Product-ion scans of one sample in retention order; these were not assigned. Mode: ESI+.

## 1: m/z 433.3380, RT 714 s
x = 121.108; relInt = 3 / x = 187.046; relInt = 4 / x = 223.131; relInt = 2 / x = 257.235; relInt = 2 / x = 277.227; relInt = 4 / x = 291.095; relInt = 2 / x = 292.138; relInt = 2 / x = 326.965; relInt = 5 / x = 327.305; relInt = 2 / x = 328.967; relInt = 3 / x = 375.323; relInt = 100 / x = 376.303; relInt = 3 / x = 376.325; relInt = 13 / x = 376.340; relInt = 7 / x = 415.036; relInt = 4

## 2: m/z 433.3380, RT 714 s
x = 192.117; relInt = 2 / x = 305.214; relInt = 2 / x = 326.964; relInt = 8 / x = 327.972; relInt = 2 / x = 328.967; relInt = 4 / x = 375.324; relInt = 100 / x = 375.350; relInt = 7 / x = 375.718; relInt = 2 / x = 376.316; relInt = 11 / x = 376.332; relInt = 20 / x = 377.326; relInt = 2 / x = 415.031; relInt = 4 / x = 416.038; relInt = 4 / x = 416.059; relInt = 3 / x = 417.044; relInt = 2

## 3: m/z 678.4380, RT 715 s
x = 177.037; relInt = 79 / x = 268.183; relInt = 44 / x = 295.266; relInt = 100 / x = 297.276; relInt = 97 / x = 309.286; relInt = 66 / x = 339.942; relInt = 35 / x = 359.237; relInt = 75 / x = 407.236; relInt = 32 / x = 505.338; relInt = 31 / x = 559.150; relInt = 42 / x = 560.135; relInt = 51 / x = 560.451; relInt = 61 / x = 595.957; relInt = 34 / x = 602.071; relInt = 39 / x = 603.397; relInt = 38 / x = 603.475; relInt = 39 / x = 638.527; relInt = 39 / x = 653.355; relInt = 34

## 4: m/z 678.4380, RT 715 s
x = 112.112; relInt = 35 / x = 135.083; relInt = 38 / x = 157.123; relInt = 44 / x = 186.182; relInt = 35 / x = 242.221; relInt = 34 / x = 309.296; relInt = 46 / x = 322.221; relInt = 68 / x = 360.113; relInt = 35 / x = 433.010; relInt = 59 / x = 502.262; relInt = 59 / x = 507.310; relInt = 37 / x = 513.254; relInt = 38 / x = 557.606; relInt = 37 / x = 562.859; relInt = 35 / x = 587.319; relInt = 41 / x = 616.396; relInt = 37 / x = 621.415; relInt = 100 / x = 660.420; relInt = 43

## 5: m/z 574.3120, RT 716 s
x = 83.057; relInt = 45 / x = 133.091; relInt = 52 / x = 243.097; relInt = 28 / x = 265.180; relInt = 34 / x = 310.842; relInt = 51 / x = 317.188; relInt = 51 / x = 337.223; relInt = 25 / x = 374.254; relInt = 100 / x = 400.319; relInt = 44 / x = 417.210; relInt = 32 / x = 464.783; relInt = 32 / x = 483.173; relInt = 56 / x = 516.347; relInt = 31 / x = 533.425; relInt = 44 / x = 546.315; relInt = 91 / x = 546.795; relInt = 49 / x = 557.375; relInt = 35 / x = 557.404; relInt = 30

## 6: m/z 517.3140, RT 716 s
x = 102.088; relInt = 26 / x = 165.077; relInt = 38 / x = 203.103; relInt = 27 / x = 227.126; relInt = 26 / x = 241.131; relInt = 27 / x = 245.140; relInt = 49 / x = 280.122; relInt = 30 / x = 291.159; relInt = 27 / x = 313.282; relInt = 31 / x = 389.299; relInt = 29 / x = 393.958; relInt = 34 / x = 437.285; relInt = 26 / x = 443.282; relInt = 33 / x = 457.323; relInt = 55 / x = 460.325; relInt = 49 / x = 471.360; relInt = 63 / x = 476.276; relInt = 66 / x = 477.319; relInt = 100

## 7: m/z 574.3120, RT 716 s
x = 182.083; relInt = 44 / x = 257.092; relInt = 31 / x = 374.313; relInt = 42 / x = 410.340; relInt = 32 / x = 440.132; relInt = 44 / x = 450.904; relInt = 31 / x = 485.404; relInt = 32 / x = 487.424; relInt = 35 / x = 489.045; relInt = 60 / x = 500.272; relInt = 91 / x = 515.377; relInt = 51 / x = 516.296; relInt = 100 / x = 516.803; relInt = 94 / x = 523.288; relInt = 45 / x = 533.313; relInt = 39 / x = 538.211; relInt = 39 / x = 547.296; relInt = 43 / x = 557.301; relInt = 39

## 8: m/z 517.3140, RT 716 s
x = 128.073; relInt = 31 / x = 159.081; relInt = 28 / x = 159.968; relInt = 26 / x = 161.097; relInt = 27 / x = 171.106; relInt = 38 / x = 207.151; relInt = 25 / x = 228.213; relInt = 24 / x = 277.147; relInt = 36 / x = 285.047; relInt = 34 / x = 319.238; relInt = 38 / x = 320.701; relInt = 25 / x = 363.288; relInt = 23 / x = 369.318; relInt = 41 / x = 455.391; relInt = 27 / x = 477.303; relInt = 100 / x = 477.336; relInt = 30 / x = 487.330; relInt = 28 / x = 487.823; relInt = 24

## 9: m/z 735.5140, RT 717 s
x = 167.984; relInt = 1 / x = 205.077; relInt = 1 / x = 221.116; relInt = 1 / x = 267.150; relInt = 1 / x = 298.124; relInt = 1 / x = 372.685; relInt = 1 / x = 468.983; relInt = 1 / x = 495.340; relInt = 1 / x = 552.303; relInt = 1 / x = 553.181; relInt = 1 / x = 616.342; relInt = 1 / x = 636.420; relInt = 1 / x = 693.450; relInt = 1 / x = 717.764; relInt = 1 / x = 735.522; relInt = 100

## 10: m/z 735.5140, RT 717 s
x = 99.084; relInt = 1 / x = 166.093; relInt = 1 / x = 218.974; relInt = 1 / x = 228.162; relInt = 1 / x = 251.133; relInt = 1 / x = 267.233; relInt = 1 / x = 368.140; relInt = 1 / x = 419.871; relInt = 1 / x = 426.220; relInt = 1 / x = 428.057; relInt = 1 / x = 511.303; relInt = 1 / x = 525.906; relInt = 1 / x = 578.531; relInt = 1 / x = 619.133; relInt = 1 / x = 675.340; relInt = 1 / x = 675.504; relInt = 1 / x = 728.446; relInt = 1 / x = 735.523; relInt = 100

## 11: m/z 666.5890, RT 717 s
x = 213.114; relInt = 3 / x = 234.002; relInt = 2 / x = 281.251; relInt = 2 / x = 282.244; relInt = 3 / x = 283.262; relInt = 100 / x = 283.274; relInt = 33 / x = 284.268; relInt = 19 / x = 309.280; relInt = 74 / x = 310.282; relInt = 11 / x = 310.299; relInt = 2 / x = 311.285; relInt = 2 / x = 311.304; relInt = 3 / x = 312.291; relInt = 2 / x = 357.292; relInt = 2 / x = 419.253; relInt = 2 / x = 505.360; relInt = 3 / x = 552.259; relInt = 3

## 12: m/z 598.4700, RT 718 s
x = 85.101; relInt = 11 / x = 89.055; relInt = 15 / x = 89.061; relInt = 61 / x = 97.101; relInt = 10 / x = 111.119; relInt = 18 / x = 126.142; relInt = 11 / x = 133.087; relInt = 100 / x = 177.107; relInt = 12 / x = 221.136; relInt = 27 / x = 283.175; relInt = 16 / x = 299.300; relInt = 37 / x = 343.323; relInt = 25 / x = 361.340; relInt = 10 / x = 371.227; relInt = 17 / x = 374.247; relInt = 13 / x = 439.167; relInt = 11 / x = 537.455; relInt = 9 / x = 581.458; relInt = 30

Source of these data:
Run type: blank
Dataset: CoverCrop RootExudates LCMS/MS DDA
